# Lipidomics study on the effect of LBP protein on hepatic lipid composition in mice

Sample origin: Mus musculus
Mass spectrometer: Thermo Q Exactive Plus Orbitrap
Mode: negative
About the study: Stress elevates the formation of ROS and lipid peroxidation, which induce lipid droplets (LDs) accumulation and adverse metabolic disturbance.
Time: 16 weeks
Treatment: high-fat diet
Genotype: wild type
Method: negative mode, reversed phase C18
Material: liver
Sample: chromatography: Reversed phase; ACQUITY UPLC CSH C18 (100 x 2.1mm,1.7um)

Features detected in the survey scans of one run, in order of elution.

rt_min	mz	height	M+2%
8.97	247.1167	1.8e5	-
9.01	216.0050	2.5e5	-
9.01	233.1010	2.1e5	-
9.04	206.8955	3.5e5	-
9.04	767.5331	3.4e5	-
9.04	956.5128	2.3e5	-
9.04	471.3296	1.9e5	-
9.06	327.2153	2.1e5	-
9.06	986.4675	1.8e5	-
9.06	213.1113	1.6e5	-
9.08	1634.1236	3.4e5	-
9.13	843.5454	3.0e5	-
9.13	213.3936	2.3e5	-
9.15	815.5009	2.7e5	-
9.17	202.6364	9.5e4	-
9.20	1584.1102	2.8e5	-
9.20	202.6312	2.1e5	-
9.20	884.4614	2.0e5	-
9.20	1000.5004	1.7e5	-
9.20	204.0283	1.0e5	-
9.22	948.4872	3.8e5	-
9.22	580.4917	3.3e5	-
9.22	836.5376	3.2e5	-
9.22	230.0267	1.4e5	-
9.22	316.2550	1.1e5	-
9.24	854.5200	3.2e5	-
9.24	819.5452	2.6e5	-
9.24	916.5347	2.5e5	-
9.24	860.5137	2.1e5	-
9.24	307.0339	1.7e5	-
9.24	257.1739	1.2e5	-
9.24	207.0643	1.1e5	-
9.24	225.1111	7.6e4	-
9.26	214.9958	1.9e5	-
9.26	201.0749	1.2e5	-
9.29	1006.5191	2.6e5	-
9.31	207.1427	3.1e5	-
9.31	207.3937	1.5e5	-
9.31	344.1331	7.1e4	-
9.33	1496.0583	3.1e5	-
9.33	734.5303	2.2e5	-
9.33	1591.0641	2.2e5	-
9.33	1032.5324	1.5e5	-
9.33	974.5022	1.5e5	-
9.33	215.0904	1.2e5	-
9.35	936.4475	3.2e5	-
9.35	822.4672	2.8e5	-
9.35	836.4701	2.4e5	-
9.35	852.4825	2.0e5	-
9.35	1502.0017	1.7e5	-
9.35	814.5348	1.4e5	-
9.35	232.9296	1.2e5	-
9.35	267.1944	7.0e4	-
9.35	297.2048	5.5e4	-
9.38	796.4624	3.4e5	-
9.38	823.4788	2.8e5	-
9.38	858.4516	1.4e5	-
9.38	390.8679	1.3e5	-
9.40	899.5606	2.5e5	-
9.40	1504.0262	2.2e5	-
9.40	213.0750	1.1e5	-
9.40	241.1426	9.0e4	-
9.40	241.1062	8.5e4	-
9.40	247.8079	7.6e4	-
9.43	849.4919	2.9e5	-
9.43	878.5025	2.3e5	-
9.43	978.4360	2.1e5	-
9.43	848.4814	2.1e5	-
9.43	890.4599	1.7e5	-
9.43	1036.4678	1.5e5	-
9.43	916.4666	1.4e5	-
9.43	242.1743	1.1e5	-
9.45	557.4539	3.8e5	-
9.45	962.4649	3.1e5	-
9.45	862.4836	2.3e5	-
9.45	892.4292	1.1e5	-
9.45	314.2396	1.0e5	-
9.45	241.0235	9.8e4	-
9.45	527.3917	7.8e4	-
9.45	390.9039	7.4e4	-
9.47	761.5778	2.8e5	-
9.47	1572.0894	2.7e5	-
9.47	791.5353	2.4e5	-
9.47	1023.5340	2.2e5	-
9.47	841.5170	2.1e5	-
9.47	221.8900	2.1e5	-
9.47	285.2050	1.9e5	-
9.49	988.5454	3.2e5	-
9.49	485.3450	2.2e5	-
9.49	1548.0875	1.8e5	-
9.49	213.1428	1.4e5	-
9.49	213.3939	9.0e4	-
9.49	213.1482	8.0e4	-
9.52	1613.1430	2.8e5	-
9.52	974.5010	2.4e5	-
9.52	207.3935	2.3e5	-
9.52	207.1489	2.0e5	-
9.52	243.1583	1.3e5	-
9.52	228.7965	9.1e4	-
9.52	213.0134	9.0e4	-
